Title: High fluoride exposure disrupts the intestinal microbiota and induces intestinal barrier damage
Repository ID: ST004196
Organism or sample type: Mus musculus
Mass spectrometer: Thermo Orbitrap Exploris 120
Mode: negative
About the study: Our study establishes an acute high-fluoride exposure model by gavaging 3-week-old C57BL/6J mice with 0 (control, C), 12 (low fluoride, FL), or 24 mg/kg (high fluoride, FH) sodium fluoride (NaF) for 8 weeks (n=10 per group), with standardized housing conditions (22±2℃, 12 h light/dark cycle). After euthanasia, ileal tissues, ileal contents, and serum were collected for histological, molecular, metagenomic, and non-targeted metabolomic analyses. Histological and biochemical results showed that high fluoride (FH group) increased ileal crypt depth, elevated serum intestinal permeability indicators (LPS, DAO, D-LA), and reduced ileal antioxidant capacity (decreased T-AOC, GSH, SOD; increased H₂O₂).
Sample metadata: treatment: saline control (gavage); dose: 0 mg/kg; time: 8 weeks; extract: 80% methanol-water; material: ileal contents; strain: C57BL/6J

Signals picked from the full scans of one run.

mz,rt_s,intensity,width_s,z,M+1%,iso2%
342.047,38,5.3e5,1,-,-,-
628.060,38,5.1e5,2,-,-,-
503.043,38,5.0e5,2,-,-,-
233.077,38,4.1e6,3,-,-,-
358.092,38,2.2e6,4,-,-,-
187.037,38,1.3e6,3,-,-,-
263.083,38,1.1e6,4,-,-,-
239.077,38,7.5e5,3,-,-,-
277.050,38,5.1e5,3,-,-,-
245.043,38,3.4e6,3,1,9,30
131.035,38,2.4e6,3,-,-,-
320.065,38,2.0e6,3,-,-,-
251.052,38,1.7e6,4,-,-,-
340.031,38,1.6e6,5,-,-,-
256.049,38,1.6e6,3,-,-,-
328.081,38,1.5e6,3,-,-,-
700.027,38,1.1e6,3,-,-,-
777.116,38,1.1e6,2,-,-,-
596.993,38,9.0e5,4,-,-,-
219.098,38,8.1e5,2,-,-,-
252.054,38,7.7e5,2,-,-,-
381.063,38,6.4e5,2,-,-,-
155.046,38,5.8e5,1,-,-,-
198.007,38,5.7e5,2,-,-,-
391.108,38,5.5e5,1,-,-,-
185.056,38,5.3e5,2,-,-,-
399.118,39,4.5e6,3,1,18,-
575.012,39,3.6e6,3,1,16,-
452.118,39,2.9e6,3,1,24,38
755.135,39,2.3e6,2,-,-,-
389.093,39,2.3e6,2,-,-,-
652.102,39,2.2e6,2,-,-,-
527.087,39,1.7e6,2,-,-,-
541.156,39,1.5e6,3,1,22,-
175.025,39,1.5e6,3,-,-,-
880.148,39,1.5e6,1,-,-,-
130.062,39,1.2e6,3,-,-,-
385.102,39,1.1e6,3,-,-,-
103.003,39,9.5e5,3,-,-,-
466.122,39,8.2e5,3,-,-,-
568.078,39,7.5e5,3,-,-,-
79.958,39,5.8e5,4,-,-,-
392.086,39,5.5e5,3,-,-,-
825.041,39,5.1e5,3,-,-,-
387.077,39,2.0e6,3,-,-,-
581.067,39,1.3e6,2,-,-,-
113.024,39,1.3e6,3,-,-,-
380.090,39,1.0e6,2,-,-,-
636.175,39,9.9e5,1,-,-,-
511.160,39,9.5e5,2,-,-,-
706.081,39,8.8e5,2,-,-,-
757.130,39,6.8e5,1,-,-,-
414.125,39,5.1e5,2,-,-,-
158.846,39,5.1e5,2,-,-,-
308.098,39,3.9e6,3,-,-,-
267.072,39,2.7e6,3,1,13,-
324.983,39,2.6e6,4,-,-,-
164.836,39,2.1e6,3,-,-,-
136.007,39,1.9e6,4,-,-,-
319.034,39,1.9e6,3,-,-,-
297.082,39,1.5e6,2,-,-,-
250.006,39,1.3e6,4,-,-,-
287.052,39,8.1e5,4,-,-,-
166.039,39,8.1e5,2,-,-,-
346.081,39,6.5e5,2,-,-,-
378.064,39,6.4e5,4,-,-,-
298.119,39,5.7e5,3,-,-,-
597.019,39,5.5e5,3,-,-,-
122.976,39,5.2e5,2,-,-,-
201.017,39,3.6e6,4,-,-,-
449.998,39,1.8e6,3,-,-,-
200.968,39,1.8e6,4,-,-,-
472.003,39,1.5e6,3,-,-,-
433.112,39,1.4e6,3,-,-,-
507.150,39,1.3e6,3,-,-,-
316.034,39,1.0e6,8,-,-,-
577.009,39,8.4e5,3,-,-,-
407.065,39,7.7e5,2,-,-,-
212.023,39,7.3e5,4,-,-,-
259.013,39,6.5e5,5,-,-,-
72.993,39,6.2e5,3,-,-,-
356.119,39,5.9e5,3,-,-,-
326.979,39,5.6e5,1,-,-,-
140.986,39,5.4e5,3,-,-,-
112.955,40,2.0e6,3,-,-,-
532.079,40,1.6e6,2,-,-,-
283.078,40,1.5e6,3,-,-,-
418.111,40,1.3e6,3,-,-,-
293.081,40,1.3e6,2,1,23,-
88.988,40,1.1e6,2,-,-,-
196.072,40,1.1e6,2,-,-,-
203.799,40,1.0e6,3,-,-,-
418.095,40,8.8e5,2,-,-,-
657.094,40,7.8e5,2,-,-,-
344.075,40,7.3e5,3,-,-,-
95.952,40,6.2e5,2,-,-,-
436.112,40,5.6e5,3,-,-,-
202.083,40,5.4e5,5,-,-,-
191.019,40,3.5e6,4,-,-,-
221.974,40,3.1e6,3,-,-,-
269.054,40,2.9e6,2,-,-,-
196.811,40,2.2e6,3,-,-,-
129.019,40,1.9e6,4,-,-,-
300.039,40,1.8e6,6,-,-,-
195.010,40,1.6e6,2,-,-,-
345.096,40,1.5e6,3,-,-,-
203.014,40,1.2e6,4,-,-,-
471.980,40,8.3e5,3,-,-,-
493.985,40,7.8e5,3,-,-,-
554.062,40,6.4e5,2,-,-,-
286.060,40,5.9e5,2,-,-,-
202.968,40,5.7e5,5,-,-,-
309.101,40,5.2e5,2,-,-,-
203.960,40,4.9e5,4,-,-,-
207.836,40,1.9e6,7,-,-,-
177.040,40,1.2e6,4,-,-,-
150.023,40,1.1e6,2,-,-,-
271.051,40,9.2e5,2,-,-,-
459.138,40,8.6e5,2,-,-,-
334.125,40,6.4e5,2,-,-,-
217.980,40,5.9e5,6,-,-,-
176.917,40,5.8e5,3,-,-,-
298.023,40,5.7e5,9,-,-,-
80.975,41,2.8e6,4,-,-,-
149.045,41,2.7e6,3,-,-,-
183.963,41,2.3e6,5,-,-,-
428.145,41,1.6e6,1,-,-,-
258.074,41,1.6e6,2,-,-,-
82.972,41,1.1e6,4,-,-,-
525.959,41,7.7e5,3,-,-,-
617.121,41,6.7e5,1,-,-,-
260.072,41,6.6e5,2,-,-,-
270.065,41,5.3e5,2,-,-,-
369.003,41,5.2e5,5,-,-,-
303.130,41,2.9e6,2,-,-,-
400.945,41,2.0e6,3,-,-,-
205.839,41,2.0e6,7,-,-,-
280.051,41,1.6e6,1,-,-,-
215.103,41,1.4e6,2,-,-,-
367.092,41,1.2e6,1,-,-,-
297.936,41,8.8e5,5,-,-,-
362.939,41,8.3e5,3,-,-,-
271.987,41,8.2e5,3,-,-,-
313.014,41,7.3e5,1,-,-,-
291.032,41,7.2e5,1,-,-,-
209.833,41,6.9e5,6,-,-,-
197.022,41,6.3e5,4,-,-,-
422.927,41,6.1e5,6,-,-,-
183.006,41,5.5e5,4,-,-,-
304.114,41,5.1e5,3,-,-,-
245.952,41,5.1e5,11,-,-,-
372.107,41,2.0e6,1,-,-,-
309.039,41,1.2e6,2,-,-,-
199.959,41,8.3e5,3,-,-,-
360.060,41,7.6e5,1,-,-,-
179.056,41,4.1e6,3,1,7,-
400.102,41,2.9e6,2,-,-,-
105.019,41,1.5e6,2,-,-,-
199.038,41,1.4e6,2,1,20,38
209.066,41,8.7e5,3,-,-,-
196.028,41,7.2e5,2,-,-,-
525.085,41,6.9e5,1,-,-,-
422.084,41,6.6e5,1,-,-,-
373.055,41,6.1e5,2,-,-,-
329.995,41,5.9e5,2,-,-,-
297.070,41,5.0e5,2,-,-,-
418.067,42,3.8e6,1,-,-,-
326.064,42,3.8e6,2,1,12,32
231.098,42,3.2e6,2,-,-,-
248.077,42,3.1e6,2,-,-,-
367.997,42,3.0e6,1,-,-,-
313.034,42,2.5e6,1,-,-,-
150.042,42,2.3e6,1,-,-,-
206.049,42,2.3e6,2,-,-,-
186.018,42,2.0e6,1,-,-,-
284.054,42,2.0e6,1,-,-,-
281.054,42,1.9e6,2,-,-,-
239.044,42,1.8e6,2,-,-,-
342.097,42,1.8e6,1,-,-,-
172.061,42,1.6e6,1,-,-,-
208.028,42,1.6e6,2,-,-,-
501.085,42,1.5e6,1,-,-,-
361.063,42,1.4e6,2,-,-,-
217.119,42,1.2e6,1,-,-,-
397.035,42,1.2e6,2,-,-,-
334.046,42,1.2e6,1,-,-,-
446.097,42,1.1e6,2,-,-,-
376.135,42,1.1e6,2,-,-,-
348.005,42,1.1e6,2,-,-,-
376.037,42,1.0e6,2,-,-,-
357.059,42,1.0e6,1,-,-,-
362.021,42,9.8e5,2,-,-,-
281.087,42,8.8e5,1,-,-,-
444.081,42,8.7e5,1,-,-,-
411.090,42,8.7e5,1,-,-,-
185.093,42,8.6e5,1,-,-,-
415.102,42,8.6e5,2,1,40,-
204.051,42,8.5e5,2,-,-,-
235.039,42,8.2e5,2,-,-,-
261.073,42,7.7e5,3,-,-,-
417.064,42,7.7e5,1,-,-,-
302.135,42,7.0e5,1,-,-,-
397.091,42,7.0e5,2,-,-,-
188.016,42,6.6e5,1,-,-,-
147.030,42,6.4e5,6,-,-,-
332.110,42,5.9e5,2,-,-,-
300.058,42,5.7e5,1,-,-,-
315.050,42,5.4e5,1,-,-,-
163.061,42,5.0e5,1,-,-,-
368.076,42,3.9e6,2,1,15,-
321.082,42,2.9e6,2,-,-,-
335.049,42,2.9e6,1,-,-,-
224.023,42,2.9e6,2,-,-,-
290.088,42,2.5e6,2,1,17,-
494.108,42,2.1e6,1,-,-,-
187.072,42,2.0e6,1,-,-,-
301.042,42,1.9e6,2,-,-,-
173.056,42,1.8e6,2,-,-,-
115.003,42,1.7e6,2,-,-,-
264.988,42,1.7e6,2,-,-,-
307.997,42,1.5e6,3,-,-,-
390.114,42,1.2e6,2,-,-,-
410.087,42,1.0e6,2,-,-,-
293.019,42,9.6e5,2,-,-,-
341.028,42,9.0e5,2,-,-,-
245.114,42,9.0e5,2,-,-,-
402.071,42,8.5e5,2,-,-,-
314.074,42,7.7e5,1,-,-,-
266.063,42,7.5e5,2,-,-,-
187.109,42,7.4e5,2,-,-,-
352.002,42,7.2e5,2,-,-,-
244.130,42,6.6e5,1,-,-,-
241.041,42,6.6e5,1,-,-,-
204.087,42,6.3e5,2,-,-,-
363.078,42,6.3e5,1,-,-,-
384.060,42,5.9e5,1,-,-,-
290.099,42,5.1e5,2,-,-,-
364.079,42,5.0e5,1,-,-,-
283.051,42,5.0e5,3,-,-,-
111.020,42,3.8e6,3,1,6,-
306.057,42,2.9e6,3,1,15,-
302.065,42,2.2e6,2,1,16,30
289.067,42,1.4e6,3,-,-,-
266.089,42,1.4e6,2,-,-,-
314.018,42,1.3e6,3,-,-,-
369.060,42,1.2e6,2,-,-,-
377.083,42,1.1e6,2,-,-,-
355.044,42,1.0e6,2,-,-,-
224.979,42,7.9e5,2,-,-,-
391.103,42,6.9e5,2,-,-,-
116.071,42,6.0e5,8,-,-,-
119.035,42,5.5e5,6,-,-,-
309.994,42,5.2e5,3,-,-,-
216.099,43,5.1e5,2,-,-,-
221.951,43,3.2e6,4,-,-,-
206.001,43,5.5e5,12,-,-,-
189.989,43,5.4e5,6,-,-,-
92.928,43,3.3e6,4,-,-,-
279.909,43,7.4e5,4,-,-,-
239.924,43,6.4e5,5,-,-,-
154.918,43,6.2e5,5,-,-,-
87.009,44,2.2e6,13,-,-,-
94.925,44,2.0e6,4,-,-,-
199.973,44,1.5e6,3,-,-,-
218.067,44,1.1e6,4,-,-,-
197.940,44,6.7e5,10,-,-,-
295.983,44,5.8e5,2,-,-,-
253.999,44,5.1e5,3,-,-,-
238.025,44,1.2e6,2,-,-,-
257.927,44,9.3e5,4,-,-,-
174.041,44,7.4e5,3,-,-,-
204.004,44,1.7e6,6,-,-,-
180.066,44,1.7e6,3,-,-,-
250.994,44,8.6e5,5,-,-,-
368.947,44,8.4e5,5,-,-,-
148.044,44,8.1e5,6,-,-,-
119.947,44,5.8e5,4,-,-,-
319.918,45,9.4e5,6,-,-,-
251.078,45,9.0e5,7,-,-,-
558.064,45,7.2e5,11,-,-,-
248.053,45,5.0e5,4,-,-,-
263.044,45,3.6e6,6,1,10,34
208.985,45,1.7e6,6,-,-,-
102.957,45,9.6e5,10,-,-,-
328.962,45,8.9e5,6,-,-,-
290.063,45,8.0e5,5,-,-,-
146.966,45,5.2e5,3,-,-,-
273.072,46,9.7e5,9,-,-,-
257.972,46,6.2e5,6,-,-,-
280.010,46,5.6e5,10,-,-,-
187.861,46,5.4e5,6,-,-,-
243.956,46,3.7e6,11,-,-,-
160.061,46,9.2e5,6,-,-,-
350.992,46,5.9e5,8,-,-,-
128.035,47,2.2e6,5,1,6,-
313.014,47,6.8e5,6,-,-,-
110.976,47,4.2e6,2,-,-,-
279.027,47,8.4e5,8,-,-,-
390.952,47,5.4e5,8,-,-,-
399.045,49,2.1e6,10,-,-,-
236.021,49,5.3e5,4,-,-,-
191.994,49,1.2e6,8,-,-,-
172.958,50,7.8e5,8,-,-,-
392.999,50,7.2e5,10,-,-,-
112.985,50,1.7e6,8,-,-,-
75.009,51,1.7e6,12,-,-,-
393.990,52,5.0e5,11,-,-,-
199.805,52,1.1e6,5,-,-,-
197.808,53,2.3e6,5,-,-,-
87.009,53,2.2e6,18,-,-,-
195.811,53,1.7e6,5,-,-,-
389.980,53,2.4e6,8,-,-,-
540.053,53,6.9e5,5,1,22,-
235.039,54,1.4e6,4,-,-,-
235.926,54,9.9e5,7,-,-,-
138.970,54,6.0e5,12,-,-,-
75.009,54,1.7e6,17,-,-,-
388.054,54,5.2e5,4,-,-,-
290.088,55,2.2e6,4,-,-,-
216.909,55,1.1e6,6,-,-,-
208.028,55,2.4e6,3,1,7,5
190.928,55,7.7e5,6,-,-,-
351.056,56,3.9e6,3,1,13,3
103.003,56,2.7e6,4,1,3,-
98.956,56,1.5e6,26,-,-,-
288.083,56,9.9e5,2,-,-,-
196.884,56,7.1e5,5,-,-,-
278.053,56,5.5e5,2,-,-,-
203.067,56,2.7e6,2,1,7,-
194.927,56,1.7e6,4,-,-,-
242.078,56,1.6e6,2,-,-,-
262.001,56,9.7e5,2,-,-,-
91.004,56,3.7e6,16,-,-,-
217.083,56,3.6e6,2,1,7,-
315.050,56,7.1e5,1,-,-,-
252.018,57,7.1e5,7,-,-,-
205.029,57,5.9e5,2,-,-,-
406.011,57,3.2e6,4,1,13,11
231.098,57,2.5e6,2,1,10,-
295.060,57,2.2e6,2,-,-,-
187.072,57,1.5e6,2,-,-,-
403.995,57,1.5e6,3,1,10,9
271.990,57,1.0e6,3,-,-,-
236.023,57,8.9e5,2,-,-,-
332.109,57,8.0e5,2,-,-,-
217.119,57,7.7e5,2,-,-,-
378.072,57,7.6e5,1,-,-,-
362.077,57,7.5e5,1,-,-,-
245.077,57,5.9e5,2,-,-,-
376.135,57,5.8e5,2,-,-,-
347.072,57,5.7e5,2,-,-,-
259.057,57,5.2e5,2,-,-,-
715.240,57,5.1e5,2,1,40,-
411.090,57,4.3e6,1,1,16,-
319.054,57,3.3e6,1,1,9,-
210.007,57,3.3e6,2,1,21,-
197.990,57,2.7e6,2,-,-,-
395.095,57,2.7e6,2,1,16,-
180.033,57,2.6e6,2,1,9,-
148.043,57,2.5e6,2,-,-,-
292.035,57,2.2e6,2,-,-,-
268.049,57,2.1e6,2,1,11,-
266.033,57,1.9e6,2,-,-,-
173.056,57,1.8e6,2,-,-,-
173.009,57,1.7e6,2,-,-,-
156.030,57,1.7e6,2,-,-,-
145.014,57,1.6e6,1,-,-,-
261.072,57,1.6e6,2,-,-,-
350.108,57,1.6e6,2,-,-,-
216.099,57,1.4e6,2,-,-,-
418.109,57,1.4e6,1,1,15,-
206.049,57,1.3e6,2,-,-,-
342.068,57,1.3e6,1,-,-,-
321.082,57,1.2e6,2,-,-,-
251.023,57,1.1e6,2,-,-,-
245.114,57,1.1e6,2,-,-,-
238.039,57,1.1e6,2,-,-,-
458.053,57,9.8e5,2,1,23,-
147.030,57,9.7e5,1,-,-,-
122.024,57,9.3e5,2,-,-,-
299.037,57,9.3e5,1,-,-,-
202.018,57,9.1e5,2,-,-,-
454.113,57,9.0e5,2,-,-,-
247.003,57,8.8e5,2,-,-,-
237.055,57,8.6e5,2,-,-,-
417.125,57,8.4e5,1,-,-,-
296.063,57,8.4e5,1,-,-,-
376.056,57,7.9e5,2,-,-,-
326.073,57,7.9e5,1,-,-,-
271.056,57,7.8e5,1,-,-,-
303.059,57,6.8e5,1,-,-,-
337.070,57,6.5e5,2,-,-,-
302.135,57,6.5e5,1,-,-,-
346.124,57,6.4e5,2,-,-,-
187.042,57,6.4e5,1,-,-,-
241.057,57,6.4e5,1,-,-,-
231.062,57,6.3e5,2,-,-,-
253.038,57,6.2e5,1,-,-,-
236.059,57,6.2e5,2,-,-,-
249.061,57,6.2e5,2,-,-,-
